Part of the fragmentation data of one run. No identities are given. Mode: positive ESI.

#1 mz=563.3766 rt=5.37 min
mz,intensity
142.0953,11
164.9241,12
200.1610,10
292.8377,11
337.1570,14
348.7599,10
426.0372,10
498.4968,13
517.2709,12
563.3752,100

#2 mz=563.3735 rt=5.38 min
mz,intensity
176.0382,9
231.1288,10
258.9830,10
336.1827,9
341.9439,10
344.8539,9
354.1143,10
368.9791,9
412.9879,9
563.3739,100

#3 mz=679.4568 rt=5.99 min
mz,intensity
189.0834,14
247.1477,13
298.8442,14
339.0204,14
368.4293,14
441.1188,12
508.9801,13
551.7706,12
621.0184,12
679.4556,100

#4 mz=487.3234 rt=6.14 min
mz,intensity
82.9512,11
171.1307,11
219.9059,12
253.1243,12
284.8009,11
299.1161,11
404.9243,12
423.0632,13
445.2635,19
487.3239,100

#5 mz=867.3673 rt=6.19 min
mz,intensity
235.7659,4
380.0027,6
438.1911,7
453.1658,100
453.2206,7
454.1658,30
455.1669,18
456.1679,9
579.8063,4
754.4541,4

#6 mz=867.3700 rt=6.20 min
mz,intensity
290.2096,3
437.1944,2
453.1647,100
454.1690,28
455.1638,14
456.1755,4
624.7032,3
657.0890,2
743.9744,2
829.0088,3

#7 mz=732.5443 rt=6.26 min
mz,intensity
117.0978,38
129.1068,14
162.0569,16
175.1397,16
184.0797,100
185.0246,27
318.2963,14
391.0843,14
437.1908,20
729.3285,18

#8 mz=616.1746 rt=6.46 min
mz,intensity
140.1469,12
301.1198,15
337.1075,24
337.2802,19
338.1058,13
557.1586,43
558.1617,21
613.4274,14
614.1807,18
616.1767,100

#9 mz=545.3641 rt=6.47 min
mz,intensity
133.1030,13
163.1492,13
275.1980,14
309.1685,14
357.1653,13
361.2870,13
499.0325,13
513.1545,13
525.7355,14
545.3624,100

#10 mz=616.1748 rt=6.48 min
mz,intensity
124.1061,16
143.0871,13
164.9339,13
176.9941,11
415.1719,13
557.1596,31
559.1774,12
598.7416,11
614.1776,28
616.1754,100

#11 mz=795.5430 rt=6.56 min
mz,intensity
112.9032,9
350.2682,10
411.1076,9
518.1566,8
617.7338,9
620.4046,9
728.2444,8
763.0964,14
779.2595,9
795.5474,100

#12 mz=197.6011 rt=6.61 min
mz,intensity
49.8966,22
122.8736,19
136.1103,18
147.0812,21
148.0693,32
156.0864,48
156.1352,21
165.0913,100
189.0565,19
191.0537,21

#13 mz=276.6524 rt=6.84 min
mz,intensity
104.1198,16
105.0752,16
149.0269,100
182.0462,15
184.0740,15
191.0939,16
192.0950,21
198.8998,16
224.1291,68
274.2733,15

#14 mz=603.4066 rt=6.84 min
mz,intensity
57.0304,16
184.0748,24
225.9959,15
291.1906,22
292.2217,15
323.1340,15
414.0346,15
496.7530,14
505.1484,16
603.4055,100

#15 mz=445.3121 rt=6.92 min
mz,intensity
130.0911,9
161.0034,9
201.0333,9
232.7332,9
242.1019,11
312.9727,9
343.1799,9
405.2240,9
437.1781,12
445.3170,100

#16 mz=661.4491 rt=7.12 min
mz,intensity
182.9082,10
184.0754,16
237.1235,8
242.2811,17
275.1652,10
322.8610,9
326.9636,9
363.2964,9
418.2316,9
661.4496,100

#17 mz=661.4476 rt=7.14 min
mz,intensity
144.0684,7
184.0789,10
184.1006,9
205.0838,9
359.2536,8
365.2009,8
437.1906,8
519.2928,7
569.3865,9
661.4468,100

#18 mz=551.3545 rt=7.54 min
mz,intensity
86.1032,12
98.1086,16
123.1250,13
161.1095,12
163.1494,12
184.0764,31
189.0589,13
265.0094,13
298.1620,15
551.3538,100

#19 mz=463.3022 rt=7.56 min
mz,intensity
92.0661,16
110.0700,17
111.0467,15
118.0937,13
183.0562,14
184.0742,14
337.2699,15
351.2997,14
428.2759,15
463.3029,100

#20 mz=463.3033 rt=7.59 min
mz,intensity
107.0897,9
155.0295,9
177.1636,9
186.0902,15
255.0730,11
329.2142,10
338.2754,16
353.2061,9
378.1384,9
463.3026,100

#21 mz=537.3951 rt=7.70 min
mz,intensity
193.0400,10
218.1350,11
233.1612,12
290.1462,13
321.1598,10
380.1899,11
403.2581,11
535.3726,12
535.4114,11
537.3936,100

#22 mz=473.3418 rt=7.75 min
mz,intensity
82.9545,8
88.0839,7
111.0833,6
126.0620,6
136.0543,6
172.9484,7
184.0709,6
213.0924,6
264.8111,6
473.3432,100

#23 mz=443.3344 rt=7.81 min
mz,intensity
122.1103,16
129.0752,12
165.0914,100
166.0950,18
167.1084,14
181.0821,13
181.1229,40
247.2510,13
338.2744,14
443.3328,85

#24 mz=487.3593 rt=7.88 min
mz,intensity
95.0963,10
109.1066,12
111.0837,12
137.0698,9
154.9800,9
307.1591,12
345.1494,9
357.2448,10
437.1743,10
487.3609,100

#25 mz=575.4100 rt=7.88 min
mz,intensity
106.8985,10
213.1639,9
219.2108,10
233.0822,10
297.2418,28
304.2292,10
325.1655,10
421.8864,10
573.3594,14
575.4114,100

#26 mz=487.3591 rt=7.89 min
mz,intensity
177.0897,7
179.1137,5
193.1258,7
209.0457,6
251.1644,5
328.9297,6
419.1638,6
419.1924,6
430.2078,5
487.3588,100

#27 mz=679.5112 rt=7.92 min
mz,intensity
184.0808,10
203.1302,10
315.1924,9
348.2920,10
351.2028,10
351.2492,100
352.2530,31
486.2782,9
623.4637,10
677.4710,10

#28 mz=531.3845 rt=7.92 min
mz,intensity
97.0738,10
143.0224,40
176.0779,10
221.1486,12
231.1441,12
241.1597,10
247.2230,13
307.1765,10
529.3297,11
531.3845,100

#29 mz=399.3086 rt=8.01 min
mz,intensity
105.0773,13
112.9306,9
131.0906,10
161.1346,9
184.0795,11
195.0640,10
195.1195,10
213.1377,9
296.2961,10
399.3077,100

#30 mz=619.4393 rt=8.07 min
mz,intensity
86.0055,13
142.9542,15
147.0880,14
178.1359,14
206.1329,13
249.2525,14
280.2003,17
363.2892,14
529.7734,13
619.4379,100

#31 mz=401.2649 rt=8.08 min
mz,intensity
95.0961,12
100.0851,9
123.0080,8
133.0733,8
204.1796,9
254.2860,12
258.0081,9
366.4154,8
399.3077,100
401.2642,10

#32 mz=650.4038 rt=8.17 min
mz,intensity
86.1050,10
98.9904,17
125.0057,10
184.0763,100
184.1138,10
185.0769,10
364.2630,10
413.2583,10
567.4479,10
647.3364,17

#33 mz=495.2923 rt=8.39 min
mz,intensity
185.0840,87
205.0896,20
225.1124,19
257.2712,18
267.0857,28
295.1959,18
384.1884,22
392.2408,18
432.2917,19
495.2915,100

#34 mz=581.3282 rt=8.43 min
mz,intensity
189.0970,13
203.1243,14
211.0980,100
212.0987,24
271.1172,18
271.1606,15
302.1473,13
469.2031,13
566.1608,13
581.3212,18

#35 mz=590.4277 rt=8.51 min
mz,intensity
112.0727,37
117.0966,46
166.1285,38
167.1420,40
175.1342,58
353.2681,37
418.2670,77
534.3308,48
588.3476,35
590.4283,100

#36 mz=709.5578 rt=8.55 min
mz,intensity
184.0757,13
185.0798,5
353.2650,100
354.2707,23
355.2730,5
377.3014,5
379.2817,85
379.3250,4
380.2870,13
381.2871,6

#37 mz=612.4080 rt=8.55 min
mz,intensity
157.1102,17
175.1335,50
186.1291,21
233.1753,28
264.1848,18
265.2489,17
282.2813,37
401.1251,17
447.2900,25
612.4067,100

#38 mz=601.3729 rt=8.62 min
mz,intensity
107.0555,17
161.0862,13
163.1143,26
267.1245,100
268.1242,25
323.1844,92
324.1854,18
415.1737,24
471.2345,33
527.3000,23

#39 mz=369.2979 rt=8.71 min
mz,intensity
85.1103,8
97.0700,9
124.9381,9
205.0871,9
216.1376,15
273.2566,8
285.1468,9
324.3241,39
325.3300,31
369.2976,100

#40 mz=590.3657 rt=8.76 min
mz,intensity
223.0993,21
234.1537,39
262.1402,22
279.1551,16
280.1521,21
283.1118,17
418.2174,22
512.3539,17
530.3462,18
590.3607,100

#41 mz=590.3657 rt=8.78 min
mz,intensity
207.1346,15
234.1507,30
262.1437,10
280.1587,22
418.2227,16
478.2384,22
530.3439,28
531.3498,18
534.3424,14
590.3628,100

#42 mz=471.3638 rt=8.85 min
mz,intensity
135.1240,13
166.9052,16
219.1338,14
251.0457,20
307.1027,23
355.3455,15
363.1734,14
413.2903,16
433.7720,15
471.3628,100

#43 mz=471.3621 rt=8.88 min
mz,intensity
107.0915,14
124.9422,12
163.0019,11
164.1204,16
185.8906,12
217.0906,11
247.0943,13
330.1591,11
354.0763,11
471.3648,100

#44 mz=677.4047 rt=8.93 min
mz,intensity
184.0777,76
277.1603,42
289.1613,52
294.2095,45
306.1746,65
504.2552,45
556.3520,61
616.3830,100
617.3774,86
677.4035,79

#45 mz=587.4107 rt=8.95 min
mz,intensity
189.1301,24
216.1396,31
234.1494,20
280.1602,22
421.2539,41
470.3232,19
529.3318,20
530.3425,25
585.3907,19
587.4111,100

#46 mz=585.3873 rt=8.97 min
mz,intensity
205.1703,21
283.2612,39
317.1817,21
335.2007,30
336.2057,25
421.2550,100
422.2569,63
423.2494,26
468.3061,25
585.3891,51

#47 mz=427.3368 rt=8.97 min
mz,intensity
95.0903,16
127.1179,11
144.1495,16
183.0560,26
223.1808,12
278.1805,11
299.1776,11
325.3193,11
389.1994,11
427.3358,100

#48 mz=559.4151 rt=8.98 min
mz,intensity
158.0085,8
187.1531,7
225.1063,6
290.1729,7
359.0614,8
362.2815,6
503.2870,7
504.6168,7
557.3257,8
559.4160,100

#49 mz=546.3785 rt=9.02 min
mz,intensity
189.1301,13
212.9348,13
258.1496,41
276.1608,38
378.2304,26
434.2530,51
435.2537,15
543.3786,15
544.4045,16
546.3748,100

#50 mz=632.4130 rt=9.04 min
mz,intensity
348.1369,6
460.2667,16
520.2864,19
572.3908,23
573.3953,11
576.3980,8
629.4122,6
629.4554,6
630.4023,12
632.4135,100

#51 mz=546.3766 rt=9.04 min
mz,intensity
217.1254,7
225.0774,9
258.1503,8
322.1252,16
377.1881,17
378.2237,6
434.2489,23
435.2545,9
437.2082,8
546.3752,100

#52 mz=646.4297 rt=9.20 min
mz,intensity
190.8644,13
213.1059,13
237.0962,14
265.1131,23
336.6642,15
363.1700,17
367.1877,28
534.3006,14
644.4124,19
646.4266,100

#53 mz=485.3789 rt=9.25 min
mz,intensity
111.0857,13
205.1321,11
227.2018,12
229.1143,11
231.1679,12
258.2125,12
318.9155,11
399.3153,12
419.1466,11
485.3788,100

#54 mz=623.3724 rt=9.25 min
mz,intensity
237.0766,20
239.0941,20
378.2925,20
391.2609,17
421.2527,37
510.2454,21
563.3609,17
620.3652,19
621.3530,39
623.3733,100

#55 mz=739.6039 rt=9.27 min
mz,intensity
184.0762,12
185.0795,3
381.2965,100
382.2999,18
383.3033,4

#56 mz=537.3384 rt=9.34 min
mz,intensity
167.0742,24
195.0677,46
213.0758,46
236.1269,37
237.1311,24
254.1432,23
425.2140,26
477.3211,44
535.3262,47
537.3378,100

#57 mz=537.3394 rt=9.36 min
mz,intensity
149.0614,39
167.0741,24
193.0563,34
213.0784,34
236.1305,23
421.2600,37
477.3164,53
478.3159,31
535.3267,60
537.3385,100

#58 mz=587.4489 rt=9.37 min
mz,intensity
184.0476,12
205.0901,11
228.0453,11
284.1276,12
301.1519,11
393.1834,11
415.2381,12
418.2248,11
428.1739,13
587.4486,100

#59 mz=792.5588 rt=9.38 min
mz,intensity
184.0759,100
185.0797,12
201.1693,8
289.9436,7
341.3033,8
649.5181,9
650.5219,25
651.5342,20
652.5298,15
789.5472,10

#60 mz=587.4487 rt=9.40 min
mz,intensity
107.9718,12
157.1219,12
207.1071,14
311.2135,12
315.2346,13
377.1300,13
398.2677,12
412.2733,12
585.3414,12
587.4461,100

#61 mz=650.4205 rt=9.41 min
mz,intensity
284.1490,13
304.1525,12
354.2295,13
457.3019,13
478.2692,23
568.4178,34
590.3989,63
591.4003,22
648.4297,11
650.4217,100

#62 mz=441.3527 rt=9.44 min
mz,intensity
152.1078,11
184.8945,8
191.1771,7
223.1687,9
235.1041,8
245.2012,9
247.1661,8
329.1846,11
424.4207,9
441.3530,100

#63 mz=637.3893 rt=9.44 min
mz,intensity
211.0971,100
212.1012,11
271.1168,38
272.1232,9
334.1681,8
465.2344,11
554.3947,9
577.3688,12
635.3758,19
637.3887,51

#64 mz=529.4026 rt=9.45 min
mz,intensity
119.0935,13
171.0782,12
184.0738,12
185.0828,76
189.1678,15
293.1497,12
443.3295,19
507.3348,13
512.4069,13
529.4053,100

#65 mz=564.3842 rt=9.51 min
mz,intensity
249.1821,21
258.1310,21
310.3282,20
327.3263,19
370.2551,26
392.2361,27
452.2560,20
482.3848,33
504.3622,74
564.3849,100

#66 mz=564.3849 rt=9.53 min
mz,intensity
218.1170,24
258.1331,58
282.2766,20
310.3161,16
370.2591,33
392.2406,37
482.3839,77
504.3650,75
505.3660,47
564.3843,100

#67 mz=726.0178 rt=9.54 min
mz,intensity
117.0959,79
184.0769,88
186.1285,45
244.1651,57
311.1124,50
339.2831,49
361.2736,100
365.3069,55
669.4455,54
724.4268,75

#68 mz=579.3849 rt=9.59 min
mz,intensity
92.1195,13
175.1005,12
215.0864,13
240.1974,12
353.1223,15
404.2963,14
465.2388,18
470.2458,13
577.3673,53
579.3849,100

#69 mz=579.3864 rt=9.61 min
mz,intensity
209.1329,13
250.1511,18
353.1149,14
449.2522,19
465.2439,14
465.3244,13
467.2612,19
468.2515,16
577.3715,46
579.3849,100

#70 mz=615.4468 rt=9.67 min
mz,intensity
99.0540,10
127.0465,15
175.1482,10
259.7902,10
294.2204,9
326.1668,14
360.1630,9
549.3341,14
611.8941,10
615.4435,100

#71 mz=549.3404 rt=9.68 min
mz,intensity
137.0622,33
165.0594,40
183.0686,38
317.1689,39
376.1850,35
377.1937,47
437.2159,28
489.3167,41
546.3723,36
549.3404,100

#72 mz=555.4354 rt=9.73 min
mz,intensity
177.0948,12
181.1265,34
182.1288,15
208.1344,32
234.1128,19
236.1301,100
237.1335,17
254.1405,18
334.1234,12
446.2486,17

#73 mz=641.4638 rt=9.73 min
mz,intensity
234.1514,63
235.1524,16
262.1433,31
278.1377,36
280.1555,100
281.1573,15
477.3192,46
478.3189,26
584.3954,19
639.4316,19

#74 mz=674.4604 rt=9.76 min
mz,intensity
257.1056,19
279.0909,24
293.1722,20
431.3296,19
483.3690,26
562.3370,39
563.3379,22
671.4601,25
672.4433,35
674.4575,100

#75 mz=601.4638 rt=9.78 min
mz,intensity
87.0539,9
117.1260,9
177.0950,9
193.1313,8
221.0868,10
237.1392,9
411.6888,9
498.3591,9
597.9164,9
601.4651,100

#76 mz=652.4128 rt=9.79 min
mz,intensity
205.0913,35
223.0991,40
284.1506,53
396.2767,50
456.2943,28
568.4212,40
590.4012,100
591.4049,41
649.3979,34
650.4189,94

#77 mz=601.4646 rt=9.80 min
mz,intensity
87.0512,7
202.8640,7
236.1390,7
245.1800,7
329.1925,9
348.2845,7
373.2029,8
557.4918,7
598.4773,8
601.4639,100

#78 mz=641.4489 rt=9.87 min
mz,intensity
293.1711,15
317.1809,22
318.1866,13
353.2047,17
381.2756,10
474.3535,15
477.3172,100
478.3178,33
584.3914,10
641.4497,72

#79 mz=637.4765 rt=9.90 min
mz,intensity
223.1448,25
251.1363,25
269.1483,66
311.1570,25
335.2763,28
353.2048,100
381.2737,33
465.3303,60
466.3298,25
577.4500,42

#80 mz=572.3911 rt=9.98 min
mz,intensity
175.1136,7
202.1236,12
220.1335,8
248.1303,16
266.1413,10
400.2470,22
460.2633,28
461.2690,12
512.3632,9
572.3902,100

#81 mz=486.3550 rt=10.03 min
mz,intensity
106.9768,10
235.2331,12
256.2652,11
265.1490,12
374.2298,16
377.1874,18
398.4073,12
448.2207,12
483.3703,13
486.3561,100

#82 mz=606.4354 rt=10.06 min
mz,intensity
217.1243,34
235.1343,18
258.1490,56
259.1502,17
276.1604,100
277.1638,16
322.1645,48
336.1823,64
434.2891,60
606.4340,35

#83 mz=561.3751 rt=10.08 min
mz,intensity
205.1153,14
237.1201,22
346.2473,17
390.2348,18
449.2466,30
475.3552,15
515.3300,14
559.3786,75
559.5178,17
561.3784,100

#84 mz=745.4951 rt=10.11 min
mz,intensity
184.0778,38
364.2640,33
385.2743,100
386.2748,26
603.5289,18
607.3917,25
607.4985,17
685.4385,17
685.4796,19
745.4940,67

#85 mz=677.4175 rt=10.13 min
mz,intensity
239.0894,18
495.2633,37
496.2700,14
551.3260,97
552.3281,32
607.3912,100
608.3950,50
663.4512,96
664.4568,18
677.4166,45

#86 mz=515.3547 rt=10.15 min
mz,intensity
123.1251,13
181.9500,15
243.1458,12
364.6547,12
427.7991,12
459.2511,12
469.3461,20
475.3140,12
513.4099,100
515.3540,75

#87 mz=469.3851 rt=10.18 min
mz,intensity
129.0822,4
213.0453,4
316.2949,5
337.8730,5
371.1978,4
452.1600,4
459.7792,5
467.3159,5
467.5495,4
469.3872,100

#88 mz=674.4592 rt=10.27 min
mz,intensity
239.0961,18
294.1310,29
312.1379,19
320.1489,18
335.2190,39
336.2252,24
392.2818,31
421.2567,46
672.4359,22
674.4579,100

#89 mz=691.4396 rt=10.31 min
mz,intensity
251.0925,28
517.3325,9
610.4654,7
629.4587,7
631.4098,20
632.4509,13
687.4570,7
688.4778,100
689.4786,41
691.4406,58

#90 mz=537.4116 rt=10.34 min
mz,intensity
256.2670,17
281.1032,15
282.2820,19
283.2837,28
299.3194,15
311.2961,24
371.1654,17
444.8310,15
534.5479,18
537.4146,100

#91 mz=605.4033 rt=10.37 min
mz,intensity
207.1248,20
233.1305,34
322.1711,27
348.2566,23
352.7922,21
385.2499,19
493.4086,20
494.3958,21
603.4090,47
605.4061,100

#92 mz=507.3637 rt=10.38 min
mz,intensity
82.9584,16
143.0658,16
164.1538,14
279.1696,15
379.8060,13
395.2364,20
395.2861,14
505.3423,38
505.4323,17
507.3615,100

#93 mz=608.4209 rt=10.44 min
mz,intensity
225.0781,23
227.0954,32
433.2494,23
434.2543,28
493.2682,20
545.3836,24
547.3998,26
605.3995,100
606.4057,64
608.4291,29

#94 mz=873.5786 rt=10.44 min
mz,intensity
261.1953,19
305.9828,17
409.2400,17
447.2487,19
551.3326,17
699.8127,17
731.0105,18
804.5383,18
813.5540,26
873.5816,100

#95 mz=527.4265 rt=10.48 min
mz,intensity
133.0965,6
301.1930,5
327.1152,4
357.1475,4
373.2647,6
411.2291,4
487.5199,5
524.5936,5
525.4330,5
527.4285,100

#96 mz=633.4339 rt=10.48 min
mz,intensity
241.0701,16
254.2865,16
255.0891,16
283.1564,16
479.5601,16
523.3301,27
524.3220,17
579.5596,16
631.4036,29
633.4301,100

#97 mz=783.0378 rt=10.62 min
mz,intensity
87.0520,100
145.0890,35
175.1360,40
200.1259,56
203.1329,65
258.1624,52
261.1768,54
316.2021,39
780.5571,42
783.0286,59

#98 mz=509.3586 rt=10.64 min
mz,intensity
84.0973,14
109.1107,12
284.8264,14
397.2310,20
398.2333,19
444.8172,13
449.2007,13
475.3243,13
507.3266,17
509.3561,100

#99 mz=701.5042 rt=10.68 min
mz,intensity
184.0802,21
235.2720,13
339.2877,17
364.2667,17
459.3245,16
589.3751,16
691.0098,14
698.4551,20
699.9427,17
701.5029,100

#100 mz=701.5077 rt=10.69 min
mz,intensity
90.9841,4
263.1228,7
339.2877,6
460.4220,5
467.3578,5
487.3187,6
488.2962,4
582.8173,6
589.3832,9
701.5037,100

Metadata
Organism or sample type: Mus musculus
Instrument: maXis
Preparation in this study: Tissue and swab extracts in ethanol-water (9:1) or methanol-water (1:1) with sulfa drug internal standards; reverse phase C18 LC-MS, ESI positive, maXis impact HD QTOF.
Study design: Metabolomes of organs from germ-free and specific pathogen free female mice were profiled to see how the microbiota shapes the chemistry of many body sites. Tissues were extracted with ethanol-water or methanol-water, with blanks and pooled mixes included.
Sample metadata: health: healthy; sex: female; extract: ethanol-water (9:1); genotype: specific pathogen free; method: extraction ethanol-water (9:1); C18 positive ESI
Study: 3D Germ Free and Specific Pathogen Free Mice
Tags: mouse
Repository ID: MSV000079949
